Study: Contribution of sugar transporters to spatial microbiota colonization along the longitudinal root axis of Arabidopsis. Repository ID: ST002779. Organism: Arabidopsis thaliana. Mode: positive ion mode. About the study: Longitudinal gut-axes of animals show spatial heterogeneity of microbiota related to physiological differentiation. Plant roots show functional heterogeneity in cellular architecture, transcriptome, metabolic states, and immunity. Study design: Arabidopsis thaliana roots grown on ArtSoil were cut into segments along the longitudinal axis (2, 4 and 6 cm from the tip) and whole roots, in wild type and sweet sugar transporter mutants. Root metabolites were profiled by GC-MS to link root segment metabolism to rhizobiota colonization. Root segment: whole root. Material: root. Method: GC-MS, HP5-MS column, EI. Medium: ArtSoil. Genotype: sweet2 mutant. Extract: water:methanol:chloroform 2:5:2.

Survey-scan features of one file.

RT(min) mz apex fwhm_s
5.13 176.1 5.0e4 1
5.13 146.1 4.3e4 2
5.15 171.1 6.8e5 1
5.15 151.0 4.0e5 1
5.15 131.0 7.7e4 1
5.15 110.0 7.2e4 2
5.15 66.0 5.7e4 2
5.15 186.1 4.4e4 1
5.15 135.0 3.3e4 2
5.15 64.0 2.6e4 1
5.15 155.0 2.6e4 1
5.15 94.6 2.6e4 1
5.15 138.0 2.3e4 1
5.15 137.0 2.1e4 1
5.15 258.0 8.6e4 1
5.15 204.1 8.0e4 1
5.15 192.0 2.9e4 1
5.15 162.0 2.4e4 1
5.15 166.0 2.3e4 1
5.26 191.0 4.1e4 1
5.33 184.0 3.9e5 1
5.33 77.0 3.7e5 2
5.33 134.0 3.2e5 2
5.33 214.0 1.9e5 1
5.33 103.0 6.8e4 1
5.33 143.0 5.4e4 1
5.33 140.0 3.7e4 1
5.33 120.0 3.0e4 1
5.33 229.1 7.6e4 1
5.36 73.1 5.4e5 2
5.36 200.1 4.2e5 1
5.36 89.0 6.1e4 1
5.36 108.0 5.8e4 1
5.36 88.1 4.4e4 1
5.36 199.0 4.1e4 2
5.36 80.0 3.5e4 2
5.36 81.0 2.3e4 2
5.38 103.0 3.7e4 1
5.39 191.1 4.8e4 2
5.40 281.0 1.1e5 1
5.40 205.0 2.6e4 1
5.40 133.0 2.2e4 3
5.41 221.1 2.4e5 1
5.41 263.1 6.2e4 1
5.51 71.1 2.7e4 1
5.57 113.0 4.2e4 1
5.63 281.0 4.4e4 1
5.75 71.1 2.6e4 2
5.81 102.1 7.4e4 3
5.87 131.1 6.6e4 2
5.94 152.0 3.8e5 1
5.94 166.1 5.7e4 1
5.94 167.1 4.6e4 1
5.97 207.0 3.0e5 1
5.97 295.1 8.5e4 1
6.14 71.1 3.6e4 2
6.14 85.1 2.7e4 1
6.16 207.0 4.1e5 1
6.16 295.1 1.1e5 1
6.16 191.0 2.1e4 1
6.17 110.0 2.5e4 2
6.18 199.0 6.3e4 1
6.21 117.1 3.6e5 1
6.21 73.1 3.5e5 2
6.21 66.0 3.8e4 2
6.21 133.0 3.0e4 1
6.22 147.1 5.3e5 2
6.22 191.1 9.5e4 1
6.22 190.1 8.8e4 1
6.22 219.1 3.8e4 1
6.22 88.0 2.3e4 1
6.31 173.1 2.6e4 1
6.62 83.1 2.1e4 1
6.62 201.1 6.4e4 1
6.65 105.0 2.5e4 2
6.67 187.1 2.3e4 1
6.69 116.1 2.4e5 1
6.86 102.1 4.6e4 1
6.88 169.1 4.6e4 1
6.88 154.1 4.4e4 1
6.88 83.1 4.4e4 1
6.88 97.1 4.1e4 1
6.88 87.1 2.2e4 1
6.91 281.0 4.3e4 1
6.94 83.1 4.4e4 1
6.94 169.1 4.2e4 1
6.94 154.1 4.0e4 1
6.94 97.1 3.8e4 1
6.99 84.1 7.3e4 2
6.99 265.1 5.3e4 2
6.99 183.1 3.5e4 2
6.99 226.1 3.8e4 2
7.07 152.0 7.7e4 2
7.07 167.1 2.7e4 2
7.13 147.1 2.8e6 2
7.13 73.1 1.7e6 2
7.13 133.0 9.2e5 2
7.13 220.1 6.8e5 2
7.13 235.1 6.5e5 2
7.13 146.1 3.8e5 2
